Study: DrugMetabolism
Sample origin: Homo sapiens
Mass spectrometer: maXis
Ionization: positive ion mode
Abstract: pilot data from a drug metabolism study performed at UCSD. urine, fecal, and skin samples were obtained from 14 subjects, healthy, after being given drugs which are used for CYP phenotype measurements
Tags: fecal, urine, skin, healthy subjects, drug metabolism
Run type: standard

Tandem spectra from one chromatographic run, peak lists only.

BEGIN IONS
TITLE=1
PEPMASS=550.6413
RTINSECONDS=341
206.8944 88
218.9017 70
297.0265 90
316.9699 88
353.2665 50
360.7869 60
373.2451 73
386.7333 98
390.3034 100
397.3583 58
431.0721 65
432.7401 47
451.3165 45
488.4294 100
509.7534 70
526.1790 63
547.2733 65
547.4736 60
548.4175 80
END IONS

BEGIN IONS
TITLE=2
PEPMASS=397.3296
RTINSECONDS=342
80.9453 5
147.0503 11
184.8927 9
198.8631 9
209.0786 11
224.1024 11
231.9292 9
233.8926 6
243.0565 8
264.9546 5
327.0450 8
339.2503 9
340.8750 7
351.1833 8
352.2827 8
354.9742 5
368.8826 11
369.1871 7
378.8175 8
379.3132 18
380.3133 11
381.3037 5
387.0217 11
395.1961 8
395.3201 6
397.3325 100
END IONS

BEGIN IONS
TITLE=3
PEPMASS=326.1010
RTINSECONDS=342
97.0942 8
113.0972 7
137.1357 10
223.0759 5
267.0970 6
269.1262 7
270.1364 5
281.1267 7
282.0699 6
311.0842 6
314.0918 10
326.0968 100
END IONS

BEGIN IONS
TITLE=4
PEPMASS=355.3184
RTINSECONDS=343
77.0047 9
80.9461 6
93.0364 5
95.0210 10
99.0617 16
102.0621 8
103.0620 8
111.0600 12
113.0589 6
113.0772 18
121.0703 8
128.0947 11
129.0707 11
131.0883 22
140.9604 5
145.1058 13
147.0832 9
197.0315 7
213.2050 6
241.2023 7
295.1194 5
295.2784 20
296.2889 17
309.1955 6
313.2505 6
313.2937 49
314.2967 10
331.3047 100
331.3611 5
332.3021 29
333.2940 11
334.2945 7
335.9339 6
349.3251 6
353.3042 6
355.3185 8
END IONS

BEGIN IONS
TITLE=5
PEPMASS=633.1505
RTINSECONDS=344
101.0708 2
150.0420 2
198.9913 1
211.0182 2
223.0612 4
225.0427 3
226.9510 1
233.0600 2
267.0023 1
280.1596 2
282.0658 2
285.0154 2
299.0824 2
342.0196 1
355.0699 4
356.0682 3
357.0712 6
359.0617 1
371.1017 4
372.0451 3
372.1102 4
373.0663 2
373.1046 8
374.1021 4
385.1541 1
417.9706 1
431.0888 4
431.2366 2
432.0746 2
447.1274 3
505.9787 1
540.0970 1
585.1807 1
618.7057 2
631.3331 1
633.1496 100
END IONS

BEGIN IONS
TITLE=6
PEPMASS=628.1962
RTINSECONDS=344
147.0501 5
167.0582 12
207.0300 15
223.0652 30
224.0642 22
225.0422 12
265.0212 7
267.0011 15
268.0041 8
269.0024 6
281.0518 14
282.0549 7
285.0038 16
286.0056 6
297.0826 6
299.0660 12
300.0604 14
301.0605 9
324.9835 9
341.0165 10
342.0288 5
355.0688 100
356.0688 21
357.0685 18
359.0314 10
360.0315 6
360.0504 6
361.0279 6
371.1060 89
372.1033 33
373.0984 17
374.1068 18
429.0872 17
430.0802 5
445.1195 20
625.0480 7
END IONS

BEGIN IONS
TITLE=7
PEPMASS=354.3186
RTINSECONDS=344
93.0349 7
97.0934 7
100.0664 12
113.0792 18
127.0928 9
136.0162 13
145.0940 8
149.1026 7
150.0987 11
177.1274 7
250.9663 5
253.2918 9
256.8683 10
258.8682 7
267.1564 6
276.8754 7
284.2458 11
288.0114 8
290.2501 6
304.8264 5
313.2897 18
314.3021 12
319.2214 6
326.9669 8
329.2532 8
331.3029 100
332.3071 27
333.3108 8
349.3141 15
END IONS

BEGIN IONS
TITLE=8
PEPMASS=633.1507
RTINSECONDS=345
131.9123 1
189.0003 1
223.0685 2
224.0700 1
225.0651 2
267.0001 1
269.9825 1
285.0047 1
286.0057 1
287.0121 1
299.0876 2
301.0614 1
308.8274 1
355.0750 1
356.0709 3
357.0677 4
358.0602 1
359.0574 1
371.1024 3
372.1059 1
373.1011 6
374.0972 2
432.8477 1
445.1250 1
446.1394 1
447.1219 2
575.6954 1
620.2206 1
630.4694 1
633.1500 100
END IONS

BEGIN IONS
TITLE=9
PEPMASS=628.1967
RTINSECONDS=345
207.0303 13
209.0083 5
223.0654 49
224.0639 15
225.0422 14
266.9987 12
267.9991 9
281.0536 22
283.0471 6
285.0130 12
297.0502 6
297.0837 7
299.0685 19
300.0679 9
324.9879 5
341.0170 6
342.0217 5
355.0712 85
356.0709 37
357.0731 18
358.0760 5
359.0288 10
360.0239 6
371.1029 100
372.1043 33
373.1013 14
429.0881 26
430.0982 9
431.0885 9
445.1195 12
446.1263 8
447.1213 7
END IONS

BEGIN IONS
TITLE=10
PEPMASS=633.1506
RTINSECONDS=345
192.9971 1
209.0263 2
223.0681 3
225.0565 3
241.9467 2
266.1620 2
269.0010 2
283.0533 2
299.0693 2
301.0540 3
308.8138 1
324.9946 1
343.0128 2
343.7792 1
354.2551 1
355.0683 1
357.0677 4
358.0630 3
360.0505 1
371.1039 5
373.1024 10
374.0950 3
385.2395 2
400.7440 1
429.0844 2
447.1140 2
475.1885 2
478.0843 2
501.2544 2
572.6309 1
623.3810 2
626.0674 2
629.5927 2
631.3750 1
631.4448 3
633.1481 100
END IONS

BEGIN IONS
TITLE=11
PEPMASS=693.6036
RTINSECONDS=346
82.9470 3
225.1044 4
232.8780 2
249.1823 3
279.0841 4
303.1440 5
311.2994 4
327.8379 2
346.7831 2
366.7742 4
410.8356 3
424.3377 2
439.3150 7
524.4156 4
525.4041 2
528.0167 3
568.9872 2
579.2769 3
583.1472 2
591.7581 3
635.1571 4
636.1520 2
675.5951 14
676.6052 11
677.0836 3
678.5919 3
690.1887 3
690.5112 2
691.4507 4
691.5012 3
691.5530 2
691.5983 3
693.6132 100
END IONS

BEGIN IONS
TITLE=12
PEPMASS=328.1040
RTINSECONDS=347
80.9461 8
120.0797 7
150.0901 5
184.0050 8
208.0598 8
218.8652 7
250.0885 6
251.0517 10
281.8602 9
285.2798 21
288.0817 7
296.0536 6
310.0683 5
310.2830 4
313.0901 8
314.0948 12
326.0495 7
326.0952 70
326.3422 19
328.1073 100
END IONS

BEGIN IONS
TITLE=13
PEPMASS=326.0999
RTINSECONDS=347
80.9478 48
125.0995 29
158.9669 30
169.0461 19
180.0442 30
185.9975 13
254.1674 29
261.8934 31
263.8964 19
268.0539 50
279.1034 23
285.2727 43
286.1841 22
288.0879 22
296.0446 29
303.3004 42
311.0722 100
312.0785 44
323.8552 27
324.1134 27
324.1490 23
END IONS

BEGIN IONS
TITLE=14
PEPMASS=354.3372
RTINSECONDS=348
101.0426 18
113.0741 11
117.0766 12
125.1400 9
127.1081 15
145.1092 14
147.0775 16
149.1011 26
163.0789 13
167.1778 11
221.0596 6
245.1850 11
275.2362 8
295.2909 21
296.3316 11
297.2761 6
302.8231 10
308.9015 8
313.2949 17
331.3042 100
332.3203 10
350.2574 6
352.3636 6
END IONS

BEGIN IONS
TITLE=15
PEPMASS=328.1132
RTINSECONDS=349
80.9444 6
144.9763 4
149.0624 4
209.0260 11
212.0941 5
224.0910 5
234.9009 3
257.9232 4
260.0598 6
266.1480 5
268.2758 5
280.1051 3
283.0737 5
285.2851 7
289.1147 6
296.0583 14
297.0580 6
297.0867 8
298.1494 5
299.0658 4
310.0634 12
311.0695 7
311.0996 6
312.0744 11
313.0656 4
313.0952 11
314.0920 9
326.0946 69
326.3035 5
326.4019 5
328.1151 100
END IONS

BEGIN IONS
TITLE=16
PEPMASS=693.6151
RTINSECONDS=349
160.9554 3
165.0210 4
181.0776 4
311.2916 4
325.1564 3
376.3348 4
400.1503 4
423.3079 3
429.2844 4
431.3458 3
443.8553 3
446.2530 3
485.7752 3
494.7142 3
503.3986 2
519.1754 3
523.6844 2
524.7548 2
525.4301 3
526.4215 2
526.9411 3
527.4178 5
548.4529 3
575.3322 2
615.1093 3
673.1434 5
675.5980 18
675.6641 2
676.5225 2
676.6095 7
677.6099 4
678.5959 3
686.9454 2
690.4591 4
691.3809 4
693.6139 100
END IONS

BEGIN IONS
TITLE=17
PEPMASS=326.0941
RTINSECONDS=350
80.9340 4
80.9528 8
126.9726 5
154.0832 6
165.0877 6
171.0808 5
196.0651 5
215.8884 4
230.0394 5
233.9004 6
234.0062 9
249.1080 5
257.9044 6
261.8962 11
268.0568 5
271.0701 4
278.1368 4
284.2967 6
286.9138 4
290.1232 6
292.1126 5
295.1297 8
296.0506 6
299.0736 5
302.8058 5
310.0664 8
311.0762 34
313.0966 7
326.0977 100
END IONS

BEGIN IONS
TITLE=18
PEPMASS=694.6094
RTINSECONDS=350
186.1036 20
198.8681 20
223.0733 14
275.2242 15
283.1760 17
291.1189 18
299.8405 16
319.1408 21
358.7632 10
364.0673 12
381.3004 11
386.7267 10
396.9861 11
423.3168 22
432.4044 14
432.7704 21
439.3202 32
440.3059 11
446.8185 11
454.2346 10
516.6261 19
519.2669 19
576.3621 12
620.8247 14
624.3536 18
674.6649 12
675.6019 100
676.5975 19
678.5814 11
679.5936 13
680.5848 13
686.2101 13
691.4896 29
692.7045 27
END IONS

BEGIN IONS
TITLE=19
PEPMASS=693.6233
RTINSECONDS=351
80.9480 4
90.0198 3
158.9623 3
191.9054 2
306.1101 2
317.7729 2
331.9307 2
336.8056 2
344.8584 3
365.2607 3
403.7279 3
406.7173 3
439.0697 4
439.3188 2
440.3133 3
441.3172 3
445.1654 3
469.0291 2
483.0840 3
493.2630 3
495.3142 3
526.7839 2
603.4290 2
623.7272 3
651.2909 2
655.2558 3
656.3530 3
675.4150 3
675.6040 16
676.5997 7
677.5634 4
677.6011 3
678.5934 7
690.5316 2
691.5004 2
693.6159 100
END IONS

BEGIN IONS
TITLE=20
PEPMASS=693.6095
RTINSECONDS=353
152.0804 3
191.9418 3
210.8754 2
317.8548 2
341.7881 2
371.0154 2
384.9426 3
389.1685 3
391.2108 2
397.3429 3
423.3226 2
426.7618 2
439.2672 2
439.3256 3
468.1780 3
502.9319 2
507.1722 3
520.8897 3
527.6625 2
585.5760 2
601.2545 3
605.8447 3
615.0674 3
651.1683 3
658.9314 3
674.9338 2
675.6041 15
676.1531 2
676.6064 13
676.6677 3
677.5839 2
678.5449 3
690.4968 3
691.4868 6
691.5726 2
693.6132 100
END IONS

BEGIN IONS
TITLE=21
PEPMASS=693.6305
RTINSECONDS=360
210.8784 20
212.9885 23
253.0722 16
265.1408 26
302.8083 47
302.8714 22
308.2877 19
311.3028 20
340.9700 20
403.7781 17
404.3163 25
419.7580 16
439.3147 22
460.8309 28
473.3246 16
475.0201 20
475.3949 16
479.2705 18
494.7329 19
518.7295 15
536.6221 22
575.3551 24
579.3229 21
585.2255 26
635.2649 26
637.2688 23
638.4495 22
651.3657 16
675.6018 100
676.6064 34
676.6697 21
677.5942 42
678.5898 19
679.5970 21
689.5388 15
690.5214 29
END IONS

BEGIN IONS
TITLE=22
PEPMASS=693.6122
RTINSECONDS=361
135.1188 5
137.0599 2
165.9199 2
198.0231 4
222.8610 3
254.8204 3
283.8439 3
309.0164 3
317.0815 3
325.8383 3
338.7639 3
356.0910 3
358.7664 2
405.8173 3
441.3340 4
449.3431 3
450.7893 3
482.8368 4
500.6624 3
503.7472 5
525.4428 2
555.1717 3
561.4521 2
565.3398 3
577.9238 3
613.3819 3
633.6274 2
645.9333 3
655.9464 3
675.4401 4
675.6035 12
676.6044 6
677.5940 5
691.4243 3
691.5566 4
693.6142 100
END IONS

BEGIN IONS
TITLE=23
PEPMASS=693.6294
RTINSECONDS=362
121.0592 37
187.9903 40
202.8678 43
253.1082 30
283.8393 30
286.9954 54
311.2999 35
353.2649 38
357.1441 48
385.1842 27
391.2988 32
403.7358 42
423.2915 27
448.7165 58
451.3406 40
456.8122 35
460.6845 29
466.3685 34
521.9298 27
525.3732 33
536.0522 33
542.8739 44
549.4222 33
605.0048 52
612.8824 42
646.4252 27
658.3536 53
675.5964 73
676.6108 100
677.5703 44
677.6205 63
678.5840 30
686.3338 28
690.4406 29
691.3267 42
691.5140 46
END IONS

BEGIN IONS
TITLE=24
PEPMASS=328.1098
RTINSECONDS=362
80.9483 15
127.0746 6
149.0759 7
156.9569 7
180.8405 8
182.0672 6
191.8990 6
242.8474 8
246.0337 4
271.0536 8
276.0945 11
280.1155 7
282.0794 8
293.1777 9
295.1368 13
311.0686 24
312.0770 20
313.0854 9
314.0946 7
326.0987 53
326.3557 9
328.1095 100
END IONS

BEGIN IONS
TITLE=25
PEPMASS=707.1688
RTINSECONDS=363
224.0641 1
260.9545 1
265.0165 1
281.0512 1
282.0615 1
283.0530 1
288.8826 1
297.0854 1
299.0679 1
330.8581 1
342.0198 1
355.0751 2
357.0635 3
358.0671 1
372.0753 1
372.1070 3
373.0982 2
374.0661 1
374.0898 1
393.0522 1
400.8517 1
401.2205 1
422.2207 1
431.0883 1
445.1203 1
447.1122 1
448.0965 1
449.1157 2
505.2505 1
537.6652 1
566.6441 1
630.9402 1
644.0314 1
675.5525 1
704.5165 1
707.1686 100
END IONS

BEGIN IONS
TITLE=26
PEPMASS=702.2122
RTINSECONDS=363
140.0667 6
167.0556 19
223.0676 51
266.0196 6
266.9958 20
267.9967 6
281.0524 13
283.0051 9
283.0517 11
285.0061 9
286.0091 7
297.0701 16
297.2602 8
299.0592 17
310.9187 6
324.8377 8
341.0222 18
355.0714 91
356.0685 27
357.0700 14
358.0792 11
360.0265 18
361.0248 10
371.1018 100
372.1015 27
373.1131 6
429.0879 34
430.0978 13
432.0931 7
434.0768 7
445.0809 9
445.1225 25
446.1280 13
520.1351 7
625.8964 7
644.0052 7
END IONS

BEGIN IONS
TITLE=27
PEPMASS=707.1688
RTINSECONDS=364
223.0690 1
267.0100 1
281.0497 1
281.0737 1
298.0891 1
299.0638 1
325.0079 1
355.0698 1
356.0687 1
357.0735 2
359.0760 1
360.0282 1
371.1056 2
372.1031 2
373.1009 2
374.1026 1
374.7326 1
429.0953 1
430.0944 2
445.1184 1
447.1208 1
644.0215 1
683.9792 1
692.0810 1
704.0547 1
705.2242 1
707.1689 100
END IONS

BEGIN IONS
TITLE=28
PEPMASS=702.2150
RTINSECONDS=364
149.0434 12
207.0318 8
214.9874 6
223.0641 57
224.0652 22
225.0459 12
225.0661 10
266.9987 32
268.9894 10
281.0545 21
285.0107 11
286.0183 9
297.0872 11
298.1021 9
299.0620 20
300.0605 6
341.0165 21
342.7148 6
343.0242 10
355.0745 100
356.0733 52
357.0672 23
359.0302 16
361.0263 9
371.1019 80
372.1068 38
373.1038 21
429.0899 58
430.0971 11
431.0897 11
445.1190 38
446.1172 17
447.1041 13
519.1319 8
644.0125 6
669.1729 6
END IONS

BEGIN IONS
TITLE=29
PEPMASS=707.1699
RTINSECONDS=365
142.8939 1
208.0487 1
223.0660 1
223.8926 1
225.0602 2
234.1860 1
254.8244 1
269.7912 1
287.0121 2
302.8219 1
331.8492 1
334.3264 1
342.0116 1
345.2539 1
352.9430 1
355.0587 1
357.0728 2
361.0679 1
370.7539 1
372.1047 3
373.1062 4
389.2497 1
391.7637 1
430.0916 2
431.0770 2
446.1238 1
534.8857 1
599.2428 1
615.2164 1
644.0119 2
652.5070 1
664.8613 1
694.7296 1
699.0414 1
702.6694 1
707.1665 100
END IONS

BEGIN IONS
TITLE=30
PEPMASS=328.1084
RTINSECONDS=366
168.0969 6
174.1827 6
187.0754 7
235.8940 5
243.0578 8
245.8846 7
252.0849 7
276.8738 8
280.1079 17
296.0503 8
306.9720 5
310.3253 7
312.0720 4
314.0933 19
326.0975 100
326.3193 7
END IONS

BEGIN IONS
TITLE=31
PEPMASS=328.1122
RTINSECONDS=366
120.0816 9
123.0480 10
145.0254 11
151.1052 13
162.9109 7
176.9712 7
180.0514 7
182.0641 10
190.9016 10
207.1292 6
215.8656 9
242.9292 8
255.1183 19
263.8919 6
264.0793 7
269.1336 7
270.1328 6
272.0891 8
284.9140 7
285.1993 10
287.0663 5
295.0474 7
296.0513 12
300.0627 6
311.0756 12
313.0857 21
314.0955 15
326.1001 53
326.3408 6
326.3897 8
328.1125 100
END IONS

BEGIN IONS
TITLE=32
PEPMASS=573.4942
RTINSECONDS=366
96.9218 5
135.9712 8
184.8902 7
187.9950 7
233.1877 5
285.8458 9
288.8376 10
305.9234 11
326.7366 10
357.2008 10
390.9669 10
390.9926 10
406.1184 8
429.7968 10
453.2277 8
462.0682 10
508.7612 5
510.3234 6
512.0273 12
516.0723 6
528.1684 5
529.2470 7
571.3282 9
571.9880 11
573.4938 100
END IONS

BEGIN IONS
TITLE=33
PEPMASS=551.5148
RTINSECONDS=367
185.8892 20
201.1322 20
224.0698 44
237.1164 26
249.8742 30
253.2353 24
266.7780 17
268.0057 24
279.2766 25
282.2790 44
288.0722 26
289.9016 28
292.9991 19
296.2519 20
297.2584 22
298.3468 22
307.2302 18
307.7633 17
313.2878 28
314.2841 23
339.1143 16
343.2194 22
351.0019 21
353.2840 23
361.8414 15
383.0766 22
383.8091 28
416.7498 20
442.3343 23
482.7774 35
488.1732 21
504.0183 17
505.0923 22
509.9357 16
535.5229 42
551.5157 100
END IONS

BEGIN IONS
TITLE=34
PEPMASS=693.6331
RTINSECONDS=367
80.9483 48
196.8586 35
227.1209 30
247.0006 33
249.1891 25
274.0229 40
320.1496 36
358.8058 47
374.1093 33
432.6690 36
439.3176 96
456.0367 33
475.4095 43
515.4509 42
525.6293 35
525.6862 32
536.6241 31
537.5382 25
542.7695 41
550.9960 41
559.5168 48
561.5295 26
576.5099 28
578.9402 64
608.9865 40
610.8627 35
631.4027 32
643.5908 49
649.4576 28
669.2822 37
674.7202 28
675.6030 100
676.6061 46
677.5944 47
691.4481 54
691.6038 23
END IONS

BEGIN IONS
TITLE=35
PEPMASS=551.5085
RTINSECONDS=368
89.0594 34
168.9007 32
198.8627 19
202.0057 29
224.0032 24
254.8272 25
256.2579 23
280.2611 19
283.2915 16
295.7338 21
296.2530 21
296.2953 24
312.0394 16
322.7905 14
347.8553 15
348.1836 18
358.2059 18
360.9859 19
368.7931 19
379.7158 15
386.0128 15
400.9479 15
403.0281 21
409.7904 14
415.2747 16
425.2248 19
435.8913 22
450.1722 23
488.8018 18
493.3243 28
503.2946 20
507.7014 23
511.2908 28
518.3090 19
535.5155 24
551.5135 100
END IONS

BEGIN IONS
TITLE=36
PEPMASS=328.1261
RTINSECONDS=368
90.9717 17
92.9984 14
103.9581 16
150.0898 10
168.1058 16
170.0594 15
184.8878 10
202.8762 9
209.0828 12
256.0794 11
264.9018 16
269.1219 16
277.9900 11
285.0882 11
288.9661 12
295.1401 10
296.0481 39
297.0945 19
300.0633 19
311.0771 33
311.9091 16
313.0719 15
314.0841 12
326.0945 100
326.3762 10
END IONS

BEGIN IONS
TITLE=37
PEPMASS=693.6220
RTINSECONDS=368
137.0088 3
192.9440 4
196.8632 3
227.8770 4
239.8839 4
252.0533 3
255.1375 4
258.8135 5
298.8221 4
300.7180 4
311.2980 3
316.7998 3
328.7336 4
336.0745 4
357.0846 4
366.7659 6
374.7914 2
407.1174 4
418.8348 3
439.3071 8
441.3045 3
445.0537 3
478.7386 3
488.0316 5
528.2463 4
595.0290 2
608.8515 2
613.7171 3
656.9724 3
675.6063 14
676.5877 6
676.6186 6
677.6049 10
690.4107 3
690.5153 3
693.6181 100
END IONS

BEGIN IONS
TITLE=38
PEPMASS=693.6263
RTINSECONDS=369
121.0138 4
136.0493 4
182.0762 4
185.0199 3
190.9049 4
194.1236 4
206.9012 7
264.9571 3
286.8495 3
301.1422 3
323.1138 3
369.0094 3
384.7479 4
394.9708 5
413.2008 4
440.3219 4
441.3170 3
442.3068 4
470.9217 3
471.4974 3
479.7464 3
560.9848 4
561.4380 4
606.8612 3
634.1395 3
634.4758 3
654.9633 4
675.5930 18
675.6400 4
676.5999 15
677.6224 4
678.5822 3
690.6085 4
691.5878 3
691.7950 3
693.6229 100
END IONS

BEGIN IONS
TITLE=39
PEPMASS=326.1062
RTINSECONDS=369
80.9481 49
164.9919 46
179.0649 42
190.0888 41
217.0444 48
243.8852 63
261.8953 93
269.1357 34
280.1148 35
284.1519 39
286.0765 48
288.0909 28
291.1179 34
296.0510 100
310.0643 45
311.0603 79
324.2477 46
END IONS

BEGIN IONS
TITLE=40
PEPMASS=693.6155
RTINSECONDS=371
107.9682 3
133.9833 3
138.1268 2
190.9005 3
222.9270 3
237.1855 2
302.8040 4
314.9962 4
369.7933 2
406.9602 3
439.3248 4
440.3246 3
479.3745 2
502.7861 2
505.7452 3
518.7861 3
520.3890 3
525.8622 2
531.7155 4
533.7494 2
537.6226 3
553.3616 3
554.9187 3
610.9825 3
617.9022 3
649.1855 3
652.6732 2
670.0396 3
675.6000 11
676.6187 4
677.4680 3
677.5742 4
690.3182 3
691.5113 3
691.5609 3
693.6144 100
END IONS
